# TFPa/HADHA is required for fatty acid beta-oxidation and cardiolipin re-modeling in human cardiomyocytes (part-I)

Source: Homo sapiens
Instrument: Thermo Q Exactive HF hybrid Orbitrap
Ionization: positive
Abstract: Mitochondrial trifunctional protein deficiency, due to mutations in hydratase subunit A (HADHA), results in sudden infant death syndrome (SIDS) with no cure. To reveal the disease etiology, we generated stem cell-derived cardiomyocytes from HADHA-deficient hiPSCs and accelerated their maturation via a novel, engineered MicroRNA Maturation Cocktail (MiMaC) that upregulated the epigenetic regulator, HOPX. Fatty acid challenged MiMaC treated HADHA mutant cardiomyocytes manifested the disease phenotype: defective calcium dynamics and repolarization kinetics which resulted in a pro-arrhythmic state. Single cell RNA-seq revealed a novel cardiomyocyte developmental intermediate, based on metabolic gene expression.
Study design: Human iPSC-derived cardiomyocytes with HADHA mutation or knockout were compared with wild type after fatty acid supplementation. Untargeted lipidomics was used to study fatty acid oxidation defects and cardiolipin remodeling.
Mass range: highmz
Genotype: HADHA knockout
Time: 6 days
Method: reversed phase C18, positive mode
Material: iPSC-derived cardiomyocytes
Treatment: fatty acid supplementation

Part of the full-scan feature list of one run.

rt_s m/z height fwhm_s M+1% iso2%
332 1585.662 2.9e5 4 70 -
332 1937.912 2.4e5 3 - -
332 1924.909 2.2e5 3 - -
332 1970.917 2.1e5 6 - -
332 1934.920 1.9e5 3 128 -
332 1949.421 1.8e5 9 95 84
332 1974.926 1.8e5 5 - -
332 1928.910 1.8e5 5 - -
332 1600.631 1.8e5 3 62 -
332 1955.906 1.7e5 5 135 -
332 1587.636 1.7e5 5 - -
332 1967.918 1.6e5 4 - -
332 1555.619 1.3e5 4 79 62
332 1612.646 1.2e5 3 - -
332 1410.048 1.2e5 3 - -
332 1418.050 1.1e5 4 - -
332 1543.604 1.1e5 3 - -
332 1206.855 1.1e5 4 - -
332 1632.113 1.1e5 4 - -
332 1616.135 1.1e5 4 - -
332 1607.654 1.0e5 4 - -
332 1590.632 9.6e4 6 99 -
332 1452.090 3.2e5 7 - -
332 1944.407 2.0e5 3 - -
332 1552.631 1.8e5 4 59 -
332 1953.915 1.7e5 5 121 -
332 1947.410 1.3e5 6 - -
332 1562.637 1.2e5 3 - -
332 1530.599 9.8e4 3 129 -
333 1551.209 3.5e5 3 - -
333 1201.378 3.3e5 3 137 -
333 1583.674 2.6e5 3 61 -
333 1920.911 2.1e5 2 - -
333 1922.921 1.8e5 4 92 -
333 1909.882 1.8e5 2 - -
333 1931.907 1.6e5 4 105 -
333 1279.827 1.6e5 3 81 -
333 1930.386 1.5e5 4 - -
333 1540.610 1.4e5 2 - -
333 1203.390 1.4e5 2 - -
333 1982.918 1.3e5 3 - -
333 1537.610 1.2e5 3 86 -
333 1918.403 1.1e5 4 184 -
333 1475.108 1.1e5 4 - -
333 1528.603 1.0e5 3 - -
333 1886.866 9.8e4 3 - -
333 1906.385 9.6e4 3 - -
333 1491.061 9.6e4 3 - -
333 1904.391 9.3e4 2 - -
333 1965.400 9.0e4 3 136 -
333 1500.096 4.2e5 7 - -
333 1584.205 3.9e5 7 - -
333 1560.638 2.9e5 4 - -
333 1626.234 2.3e5 4 - -
333 1936.403 2.2e5 5 88 56
333 1936.910 2.0e5 5 - -
333 1933.405 1.8e5 5 - -
333 1526.613 1.7e5 2 - -
333 1944.921 1.7e5 4 105 95
333 1565.638 1.7e5 4 - -
333 1902.364 1.6e5 4 - -
333 1885.371 1.5e5 2 - -
333 1903.870 1.5e5 6 - -
333 1957.906 1.4e5 6 - -
333 1926.904 1.3e5 5 103 -
333 1899.878 1.3e5 3 - -
333 1963.883 1.2e5 4 - -
333 1547.626 1.2e5 3 78 -
333 1474.084 1.2e5 3 - -
333 1214.888 1.1e5 3 - -
333 1889.870 1.1e5 3 146 -
333 1908.399 1.1e5 2 - -
333 1887.362 6.7e4 6 - -
334 1888.366 1.4e5 3 - -
334 1913.376 1.4e5 3 - -
334 1937.884 1.3e5 3 - -
334 1535.609 8.9e4 5 - -
334 1912.895 1.4e5 5 - -
334 1551.624 8.2e4 5 - -
335 1542.592 1.6e5 2 - -
335 1892.856 1.6e5 5 - -
335 1481.146 1.5e5 2 - -
335 1903.360 1.4e5 2 87 -
335 1949.382 1.3e5 3 - -
335 1900.868 1.1e5 3 123 -
335 1544.585 9.4e4 4 - -
335 1950.863 9.3e4 3 161 -
335 1884.847 8.3e4 4 - -
335 1886.350 8.3e4 3 - -
335 1525.590 6.0e4 3 - -
335 1265.807 5.4e4 2 - -
335 1604.160 2.1e5 4 - -
335 1892.351 1.7e5 2 102 -
335 1915.384 1.6e5 7 135 -
335 1914.885 1.5e5 6 143 -
335 1533.580 1.4e5 2 - -
335 1555.588 1.1e5 4 - -
335 1567.599 1.1e5 3 - -
335 1882.362 9.7e4 3 - -
335 1522.581 8.8e4 4 - -
336 1906.362 4.0e5 5 161 -
336 1544.099 3.7e5 3 123 -
336 1916.858 3.2e5 4 134 -
336 1493.063 2.5e5 3 - -
336 1465.091 2.1e5 2 - -
336 1952.375 1.6e5 3 128 -
336 1904.862 1.5e5 6 168 -
336 1966.367 1.3e5 3 - -
336 1925.860 1.3e5 5 - -
337 1558.585 3.1e5 5 - -
337 1438.144 3.0e5 4 - -
337 1939.361 2.0e5 5 107 -
337 1939.857 1.9e5 3 - -
337 1911.870 1.9e5 5 - -
337 1630.173 1.9e5 4 74 -
337 1537.461 1.5e5 3 - -
337 1417.023 7.9e4 3 - -
337 1563.555 6.1e4 3 - -
337 1523.585 5.0e4 4 - -
338 1503.117 3.9e5 5 - -
338 1536.393 3.2e5 4 101 -
338 1547.591 3.1e5 4 38 -
338 1512.321 2.8e5 4 110 -
338 1928.868 2.7e5 6 152 -
338 1911.362 2.2e5 4 85 -
338 1894.363 2.1e5 6 121 -
338 1894.865 2.0e5 5 122 -
338 1905.360 1.6e5 9 - -
338 1467.150 1.5e5 3 - -
338 1543.572 1.5e5 3 - -
338 1607.083 1.4e5 4 - -
338 1536.596 1.2e5 4 - -
338 1537.530 1.0e5 3 - -
338 1566.565 9.8e4 3 - -
338 1554.574 5.4e4 4 - -
338 1472.095 3.5e5 6 49 -
338 1935.352 2.9e5 4 60 47
338 1574.041 2.5e5 4 94 -
338 1927.363 2.0e5 6 - -
338 1555.572 1.5e5 3 - -
338 1572.093 1.4e5 4 - -
338 1569.575 1.1e5 5 133 -
339 1918.360 4.3e5 5 146 -
339 1546.095 3.2e5 4 97 -
339 1559.590 3.1e5 5 56 -
339 1935.852 2.9e5 4 49 52
339 1955.363 2.7e5 4 97 98
339 1685.159 2.7e5 3 128 52
339 1548.101 2.1e5 3 - -
339 1940.865 2.0e5 4 132 -
339 1947.348 2.0e5 4 106 -
339 1929.363 1.6e5 7 248 -
339 1912.868 1.6e5 5 - -
339 1948.860 1.3e5 5 132 -
339 1964.869 1.1e5 6 93 99
339 1960.371 1.0e5 5 - -
339 1550.581 1.0e5 6 - -
339 1914.362 9.6e4 9 - -
339 1951.352 9.3e4 3 - -
339 1534.590 1.9e5 4 100 -
339 1591.170 1.8e5 3 - -
339 1557.583 1.7e5 4 - -
339 1952.858 1.3e5 6 172 -
339 1606.076 1.3e5 3 - -
339 1549.602 8.8e4 5 - -
339 1636.143 8.6e4 2 - -
339 1981.883 3.9e4 3 - -
340 1583.081 1.3e5 4 - -
340 1632.111 7.9e4 2 - -
340 1572.599 7.5e4 8 - -
341 1602.151 2.9e5 3 97 -
341 1965.360 8.5e4 9 - -
341 1935.382 7.8e4 9 - -
341 1510.617 7.8e4 3 - -
341 1954.388 7.1e4 2 - -
341 1498.609 5.0e4 4 - -
341 1973.375 3.8e4 3 - -
341 1508.186 2.4e5 3 - -
341 1439.154 1.6e5 6 - -
341 1917.889 1.0e5 7 - -
341 1937.397 9.3e4 2 - -
341 1454.160 8.3e4 3 143 -
341 1629.170 7.7e4 2 - -
341 1951.385 7.7e4 7 - -
341 1307.796 7.6e4 2 - -
341 1600.118 7.2e4 3 101 -
341 1958.383 6.9e4 4 - -
342 1554.179 3.9e5 2 - -
342 1220.808 1.6e5 5 - -
342 1634.245 1.5e5 5 95 -
342 1928.389 1.5e5 3 64 -
342 1981.360 1.3e5 6 146 -
342 1911.895 1.2e5 5 - -
342 1902.378 1.1e5 6 - -
342 1507.613 1.0e5 3 - -
342 1984.379 1.0e5 4 - -
342 1543.607 9.2e4 7 103 84
342 1913.385 8.9e4 2 127 -
342 1561.595 7.1e4 8 - -
342 1553.605 5.0e4 9 133 92
342 1518.597 1.1e5 4 79 -
342 1560.626 9.4e4 3 - -
342 1878.379 8.1e4 4 100 97
342 1950.890 7.5e4 6 - -
342 1521.599 6.9e4 5 137 -
342 1782.233 5.5e4 4 - -
342 1646.208 5.5e4 2 - -
343 1632.233 1.2e5 5 89 -
343 1552.623 1.1e5 3 63 -
343 1526.590 8.0e4 8 100 100
343 1515.606 7.4e4 5 89 94
343 1541.619 6.6e4 6 - -
343 1779.736 4.6e4 3 - -
343 1510.094 2.9e5 4 - -
343 1550.166 1.7e5 5 - -
343 1517.096 1.4e5 4 - -
343 1593.114 8.4e4 8 - -
343 1506.601 8.2e4 3 - -
343 1221.809 5.9e4 3 - -
343 1871.884 4.9e4 4 - -
344 1989.366 3.5e5 4 122 80
344 1219.805 1.7e5 5 - -
344 1918.391 1.2e5 6 - -
344 1493.080 1.2e5 4 - -
344 1882.368 1.2e5 4 85 -
344 1925.899 1.2e5 5 - -
344 1893.884 1.0e5 5 - -
344 1914.882 1.0e5 6 101 106
344 1885.873 9.6e4 4 156 -
344 1916.393 9.2e4 7 117 -
344 1530.591 8.6e4 5 - -
344 1877.877 6.8e4 3 - -
344 1870.386 5.8e4 4 112 -
344 1572.196 4.1e5 5 117 69
344 1502.075 4.0e5 4 78 -
344 1560.128 2.6e5 5 - -
344 1899.378 1.6e5 4 93 58
344 1898.873 1.4e5 6 127 55
344 1878.871 1.4e5 4 - -
344 1936.391 1.3e5 5 83 54
344 1896.382 1.2e5 5 - -
344 1936.896 1.2e5 7 - -
344 1928.894 1.2e5 6 102 -
344 1550.083 1.0e5 6 130 -
344 1947.391 9.4e4 4 106 88
344 1615.190 9.0e4 2 - -
344 1952.393 8.6e4 6 84 -
344 1524.606 7.8e4 5 - -
344 1510.601 7.7e4 4 79 88
344 1873.874 7.2e4 7 130 -
344 1427.046 7.0e4 5 - -
344 1880.877 6.6e4 3 126 -
345 1654.200 1.6e5 3 119 61
345 1552.169 1.3e5 3 - -
345 1933.899 9.0e4 4 - -
345 1948.888 8.5e4 4 87 -
345 1903.373 8.0e4 6 142 -
345 1963.361 7.7e4 3 134 -
345 1501.078 2.7e5 4 - -
345 1922.382 1.1e5 6 - -
345 1967.395 7.9e4 5 117 -
345 1572.610 6.1e4 5 - -
345 1940.372 5.9e4 3 - -
345 1969.882 5.8e4 4 166 -
345 1551.607 5.1e4 4 - -
346 1608.118 1.4e5 5 138 -
346 1976.895 9.0e4 4 - -
346 1956.883 8.2e4 3 104 78
346 1602.158 7.4e4 2 - -
346 1951.899 7.1e4 3 120 -
346 1560.602 5.6e4 4 - -
346 1961.871 4.4e4 4 124 -
346 1612.158 3.5e5 5 83 -
346 1650.241 2.4e5 5 100 48
346 1632.134 1.5e5 4 75 86
346 1706.158 1.2e5 5 90 52
346 1958.400 9.2e4 5 83 -
346 1947.879 8.9e4 11 - -
346 1935.883 8.4e4 10 - -
346 1975.384 8.3e4 4 73 -
346 1569.619 8.0e4 2 - -
346 1532.625 7.2e4 7 - -
346 1567.616 6.7e4 3 - -
346 1993.401 6.7e4 3 79 -
346 1967.890 6.5e4 6 143 -
346 1545.602 6.4e4 4 89 -
346 1582.599 6.4e4 4 109 83
346 1964.383 5.7e4 5 147 -
346 1985.890 5.5e4 6 - -
346 1591.604 5.1e4 4 104 93
346 1576.613 5.1e4 4 - -
346 1985.384 5.1e4 6 103 -
346 1980.384 5.0e4 3 139 -
346 1658.146 4.6e4 4 - -
346 1549.613 4.3e4 3 - -
346 1994.892 4.0e4 3 - -
347 1552.098 2.8e5 5 94 71
347 1638.096 1.8e5 4 92 60
347 1643.144 1.5e5 4 62 37
347 1579.617 8.7e4 4 64 -
347 1403.068 8.5e4 3 - -
347 1557.622 7.4e4 8 - -
347 1571.614 6.9e4 6 - -
347 1959.895 6.8e4 6 - -
347 1981.902 6.3e4 4 - -
347 1941.371 6.3e4 3 - -
347 1965.893 6.1e4 5 120 -
347 1978.900 6.1e4 4 92 -
347 1961.393 5.9e4 6 - -
347 1988.380 5.9e4 4 - -
347 1987.892 5.3e4 5 90 -
347 1728.139 5.0e4 3 120 -
347 1630.105 4.9e4 4 - -
347 1628.613 4.9e4 2 - -
347 1990.893 4.9e4 5 94 -
347 1971.885 4.8e4 5 95 109
347 1540.600 4.3e4 4 - -
347 1588.616 4.0e4 5 - -
347 1557.140 1.9e5 2 - -
347 1575.084 7.2e4 4 - -
347 1664.120 6.2e4 3 105 -
347 1933.882 6.1e4 7 - -
347 1978.389 5.3e4 6 - -
347 1970.399 3.9e4 7 144 -
348 1422.128 3.3e5 3 86 37
348 1444.107 1.2e5 3 95 -
348 1602.100 5.2e4 2 - -
348 1604.111 4.7e4 2 - -
348 1983.397 4.6e4 4 - -
348 1595.611 4.1e4 3 - -
348 1519.217 2.3e5 5 35 -
348 1533.127 2.2e5 5 - -
348 1450.056 2.1e5 6 95 -
348 1642.138 1.7e5 4 - -
348 1540.083 1.5e5 3 108 -
348 1383.851 1.1e5 4 67 39
348 1616.213 9.8e4 2 - -
348 1574.083 7.6e4 2 - -
348 1467.081 7.1e4 6 - -
348 1333.833 7.1e4 5 75 -
348 1472.043 6.7e4 1 109 -
348 1386.124 6.6e4 5 91 -
348 1577.091 6.1e4 5 - -
348 1661.084 5.7e4 3 72 -
348 1950.393 5.5e4 2 - -
348 1554.607 3.9e4 4 270 -
349 1320.117 2.4e5 3 76 38
349 1575.197 2.2e5 3 42 -
349 1352.048 2.1e5 2 74 30
349 1568.229 2.0e5 3 74 -
349 1634.249 1.7e5 2 85 51
349 1610.242 1.6e5 3 60 -
349 1593.228 1.4e5 4 - -
349 1307.817 9.9e4 4 63 -
349 1558.117 8.7e4 2 72 -
349 1420.078 6.7e4 5 84 -
349 1374.032 6.1e4 2 92 -
349 1458.097 6.0e4 2 - -
349 1326.071 5.5e4 2 93 81
349 1547.601 5.0e4 3 - -
349 1974.386 4.9e4 4 - -
349 1977.880 4.1e4 2 - -
349 1582.104 3.9e4 2 - -
349 1938.872 3.8e4 6 - -
349 1412.143 9.0e4 3 79 -
349 1562.062 4.7e4 3 147 -
349 1338.976 7.3e4 3 101 -
349 1250.038 6.7e4 3 75 -
349 1474.051 6.1e4 3 93 -
350 1346.131 1.8e5 3 67 31
350 1370.133 1.7e5 3 86 40
350 1347.882 8.9e4 2 86 46
350 1344.118 7.9e4 3 84 -
350 1499.064 7.4e4 2 - -
350 1325.904 1.5e5 3 108 49
350 1370.959 1.4e5 2 75 44
350 1417.011 7.6e4 5 73 -
350 1413.004 7.5e4 2 90 -
350 1940.877 5.9e4 2 - -
350 1483.116 4.2e4 2 - -
350 1950.367 4.1e4 2 - -
350 1900.875 4.6e4 2 - -
350 1445.007 4.0e4 1 - -
350 1400.048 2.1e5 2 85 46
350 1471.126 1.1e5 3 - -
350 1588.071 9.8e4 2 114 72
350 1422.027 7.0e4 2 89 -
350 1490.051 5.0e4 2 97 -
350 1610.063 4.3e4 1 - -
350 1544.583 4.2e4 3 - -
351 1448.141 2.7e5 6 89 43
351 1566.094 2.6e5 3 87 -
351 1276.054 1.9e5 2 86 41
351 1468.079 1.3e5 3 92 -
351 1386.973 1.0e5 2 94 48
351 1916.365 6.3e4 3 - -
351 1538.044 5.8e4 2 - -
351 1437.110 5.2e4 6 - -
351 1637.164 5.0e4 2 - -
351 1914.869 4.8e4 2 - -
